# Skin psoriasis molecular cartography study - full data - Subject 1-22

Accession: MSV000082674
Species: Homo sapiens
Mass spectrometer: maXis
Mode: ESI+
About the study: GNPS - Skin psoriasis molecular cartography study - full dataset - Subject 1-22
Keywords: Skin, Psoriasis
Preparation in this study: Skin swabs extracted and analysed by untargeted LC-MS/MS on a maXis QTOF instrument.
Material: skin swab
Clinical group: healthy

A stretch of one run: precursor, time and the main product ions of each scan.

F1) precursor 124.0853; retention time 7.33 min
- 123.089 (int. 12.1)
- 123.115 (int. 2.6)
- 124.036 (int. 16.1)
- 124.087 (int. 100.0)

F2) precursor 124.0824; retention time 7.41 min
- 115.961 (int. 100.0)

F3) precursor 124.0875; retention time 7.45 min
- 123.093 (int. 11.3)
- 123.590 (int. 3.1)
- 124.037 (int. 6.9)
- 124.087 (int. 100.0)

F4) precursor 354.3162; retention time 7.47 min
- 83.084 (int. 5.2)
- 95.015 (int. 4.4)
- 99.059 (int. 5.7)
- 103.056 (int. 6.2)
- 117.075 (int. 8.4)
- 125.135 (int. 4.7)
- 236.243 (int. 5.1)
- 313.294 (int. 20.7)
- 314.291 (int. 9.8)
- 331.303 (int. 100.0)
- 332.305 (int. 28.6)
- 349.310 (int. 17.9)
- 350.328 (int. 6.1)
- 354.318 (int. 79.8)

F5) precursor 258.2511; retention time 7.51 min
- 89.060 (int. 25.1)
- 90.065 (int. 57.5)
- 95.084 (int. 29.3)
- 97.065 (int. 32.9)
- 141.982 (int. 38.9)
- 161.092 (int. 14.4)
- 167.142 (int. 39.5)
- 216.206 (int. 6.6)
- 223.204 (int. 24.5)
- 226.087 (int. 31.1)
- 241.166 (int. 34.7)
- 255.227 (int. 37.1)
- 258.253 (int. 100.0)

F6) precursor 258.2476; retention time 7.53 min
- 89.059 (int. 25.9)
- 126.095 (int. 20.1)
- 258.249 (int. 100.0)

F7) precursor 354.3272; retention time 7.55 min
- 97.046 (int. 7.5)
- 99.061 (int. 5.3)
- 113.029 (int. 5.6)
- 121.066 (int. 6.2)
- 131.087 (int. 9.3)
- 137.134 (int. 5.3)
- 165.095 (int. 6.3)
- 253.289 (int. 7.3)
- 313.297 (int. 21.4)
- 314.290 (int. 8.0)
- 331.303 (int. 100.0)
- 332.303 (int. 22.3)
- 333.299 (int. 6.2)
- 349.317 (int. 9.5)

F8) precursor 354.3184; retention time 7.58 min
- 117.075 (int. 5.9)
- 131.088 (int. 4.8)
- 147.083 (int. 3.9)
- 147.100 (int. 3.2)
- 250.167 (int. 3.2)
- 296.278 (int. 3.3)
- 313.294 (int. 20.7)
- 331.303 (int. 100.0)
- 332.306 (int. 19.6)
- 333.297 (int. 3.6)
- 352.320 (int. 3.5)
- 354.321 (int. 78.4)

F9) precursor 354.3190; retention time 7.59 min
- 77.002 (int. 4.6)
- 95.016 (int. 9.0)
- 99.067 (int. 5.8)
- 101.038 (int. 5.3)
- 114.079 (int. 5.5)
- 117.072 (int. 15.3)
- 125.128 (int. 5.4)
- 131.088 (int. 7.9)
- 141.162 (int. 5.2)
- 313.287 (int. 20.0)
- 331.301 (int. 79.3)
- 332.306 (int. 21.0)
- 333.297 (int. 5.9)
- 354.320 (int. 100.0)

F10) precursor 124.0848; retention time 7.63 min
- 123.076 (int. 4.0)
- 123.090 (int. 6.1)
- 124.036 (int. 25.4)
- 124.087 (int. 100.0)

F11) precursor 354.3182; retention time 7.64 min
- 95.016 (int. 8.0)
- 97.101 (int. 9.4)
- 111.061 (int. 6.0)
- 117.076 (int. 10.2)
- 133.069 (int. 5.4)
- 141.109 (int. 5.8)
- 161.094 (int. 5.4)
- 261.221 (int. 5.1)
- 313.299 (int. 16.2)
- 331.301 (int. 84.9)
- 332.307 (int. 17.9)
- 333.296 (int. 5.4)
- 349.316 (int. 11.2)
- 354.319 (int. 100.0)

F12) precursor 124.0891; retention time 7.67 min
- 83.061 (int. 2.0)
- 107.058 (int. 2.3)
- 124.087 (int. 100.0)

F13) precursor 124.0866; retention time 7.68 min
- 107.061 (int. 2.1)
- 124.087 (int. 100.0)

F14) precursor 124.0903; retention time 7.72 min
- 123.093 (int. 8.4)
- 124.037 (int. 25.5)
- 124.088 (int. 100.0)

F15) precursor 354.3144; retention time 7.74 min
- 77.009 (int. 2.6)
- 99.061 (int. 3.0)
- 117.073 (int. 13.0)
- 129.073 (int. 3.2)
- 147.087 (int. 4.2)
- 230.137 (int. 2.7)
- 295.284 (int. 3.8)
- 313.293 (int. 23.7)
- 314.287 (int. 3.5)
- 320.333 (int. 3.0)
- 331.301 (int. 85.5)
- 332.303 (int. 29.9)
- 349.312 (int. 12.5)
- 354.319 (int. 100.0)

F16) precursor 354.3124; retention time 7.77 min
- 97.046 (int. 3.8)
- 99.067 (int. 4.9)
- 101.045 (int. 4.7)
- 113.078 (int. 5.0)
- 131.039 (int. 3.9)
- 131.088 (int. 9.1)
- 295.283 (int. 6.5)
- 313.289 (int. 16.9)
- 314.290 (int. 9.4)
- 331.303 (int. 85.6)
- 332.306 (int. 21.2)
- 333.291 (int. 6.5)
- 349.312 (int. 8.5)
- 354.317 (int. 100.0)

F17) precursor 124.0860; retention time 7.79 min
- 123.090 (int. 2.4)
- 124.035 (int. 11.8)
- 124.087 (int. 100.0)
- 124.171 (int. 1.2)

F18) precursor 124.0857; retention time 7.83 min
- 83.062 (int. 2.2)
- 102.964 (int. 3.0)
- 124.086 (int. 100.0)

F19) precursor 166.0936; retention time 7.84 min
- 124.088 (int. 25.0)
- 126.071 (int. 9.0)
- 127.105 (int. 2.6)
- 166.095 (int. 100.0)

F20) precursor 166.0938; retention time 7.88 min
- 82.028 (int. 100.0)
- 124.087 (int. 82.5)
- 148.084 (int. 46.6)

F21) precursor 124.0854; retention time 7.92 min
- 123.091 (int. 6.7)
- 124.036 (int. 11.6)
- 124.087 (int. 100.0)

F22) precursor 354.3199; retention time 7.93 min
- 102.045 (int. 3.6)
- 111.061 (int. 3.8)
- 113.076 (int. 3.8)
- 117.073 (int. 4.2)
- 125.135 (int. 3.1)
- 127.148 (int. 6.1)
- 157.101 (int. 3.0)
- 271.244 (int. 3.4)
- 313.294 (int. 16.1)
- 331.301 (int. 89.9)
- 332.306 (int. 19.7)
- 333.301 (int. 4.5)
- 349.311 (int. 8.8)
- 354.318 (int. 100.0)

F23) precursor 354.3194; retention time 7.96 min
- 96.022 (int. 5.9)
- 99.064 (int. 5.1)
- 117.073 (int. 18.3)
- 131.090 (int. 5.8)
- 135.078 (int. 4.1)
- 148.086 (int. 5.2)
- 161.109 (int. 4.2)
- 211.045 (int. 4.3)
- 313.290 (int. 25.0)
- 331.302 (int. 95.7)
- 332.304 (int. 33.6)
- 344.236 (int. 4.3)
- 349.317 (int. 9.3)
- 354.319 (int. 100.0)

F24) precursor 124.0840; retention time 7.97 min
- 107.057 (int. 1.9)
- 124.086 (int. 100.0)

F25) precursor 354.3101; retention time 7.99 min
- 95.015 (int. 14.0)
- 101.039 (int. 5.4)
- 117.075 (int. 6.4)
- 131.090 (int. 15.3)
- 147.086 (int. 10.3)
- 239.094 (int. 4.8)
- 292.124 (int. 5.3)
- 313.293 (int. 37.1)
- 314.295 (int. 6.4)
- 331.301 (int. 100.0)
- 332.306 (int. 34.3)
- 333.307 (int. 16.1)
- 349.314 (int. 14.9)
- 350.318 (int. 6.8)

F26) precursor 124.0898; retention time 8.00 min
- 97.074 (int. 1.4)
- 124.087 (int. 100.0)

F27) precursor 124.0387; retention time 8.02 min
- 107.061 (int. 11.9)
- 124.036 (int. 100.0)

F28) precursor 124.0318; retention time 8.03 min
- 83.061 (int. 100.0)

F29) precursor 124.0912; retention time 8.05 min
- 107.073 (int. 100.0)

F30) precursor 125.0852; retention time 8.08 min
- 124.034 (int. 3.4)
- 124.087 (int. 100.0)
- 125.029 (int. 2.7)
- 125.085 (int. 27.4)

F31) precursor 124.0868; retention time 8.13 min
- 123.091 (int. 4.8)
- 124.038 (int. 12.4)
- 124.086 (int. 100.0)

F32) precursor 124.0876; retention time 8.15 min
- 95.088 (int. 2.2)
- 124.087 (int. 100.0)

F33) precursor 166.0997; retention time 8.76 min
- 124.087 (int. 24.3)
- 125.067 (int. 2.1)
- 125.083 (int. 2.0)
- 126.063 (int. 2.0)
- 148.082 (int. 3.1)
- 166.097 (int. 100.0)

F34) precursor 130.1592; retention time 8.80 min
- 112.087 (int. 17.5)
- 130.158 (int. 100.0)

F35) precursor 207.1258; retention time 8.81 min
- 96.045 (int. 14.3)
- 148.044 (int. 8.3)
- 165.114 (int. 74.6)
- 166.096 (int. 48.7)
- 190.086 (int. 14.5)
- 207.124 (int. 100.0)

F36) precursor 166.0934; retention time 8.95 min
- 124.039 (int. 7.6)
- 124.088 (int. 100.0)
- 151.010 (int. 12.0)

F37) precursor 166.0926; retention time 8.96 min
- 124.086 (int. 100.0)
- 125.070 (int. 19.2)
- 148.083 (int. 8.6)
- 151.010 (int. 11.0)

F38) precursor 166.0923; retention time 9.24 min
- 82.023 (int. 12.4)
- 124.086 (int. 100.0)
- 125.068 (int. 9.8)

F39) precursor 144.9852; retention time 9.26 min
- 85.038 (int. 10.4)
- 103.954 (int. 29.5)
- 104.042 (int. 19.2)
- 121.964 (int. 100.0)
- 123.155 (int. 3.6)
- 129.028 (int. 3.2)
- 131.959 (int. 13.8)

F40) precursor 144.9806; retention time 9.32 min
- 85.041 (int. 5.4)
- 101.068 (int. 5.8)
- 104.046 (int. 7.4)
- 121.965 (int. 49.6)
- 131.960 (int. 13.0)
- 144.983 (int. 100.0)

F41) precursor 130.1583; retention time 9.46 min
- 87.021 (int. 9.9)
- 130.159 (int. 100.0)

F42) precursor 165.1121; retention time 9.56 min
- 123.057 (int. 9.3)
- 124.087 (int. 42.3)
- 125.070 (int. 9.2)
- 148.086 (int. 11.0)
- 165.112 (int. 100.0)

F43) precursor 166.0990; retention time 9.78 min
- 80.950 (int. 3.9)
- 85.037 (int. 2.4)
- 123.089 (int. 4.6)
- 124.042 (int. 3.6)
- 124.087 (int. 13.5)
- 124.152 (int. 1.1)
- 125.070 (int. 2.8)
- 151.015 (int. 2.9)
- 166.098 (int. 100.0)

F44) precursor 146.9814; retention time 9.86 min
- 104.049 (int. 33.3)
- 122.960 (int. 10.6)
- 123.966 (int. 99.4)
- 130.022 (int. 23.6)
- 133.960 (int. 24.9)
- 146.979 (int. 100.0)
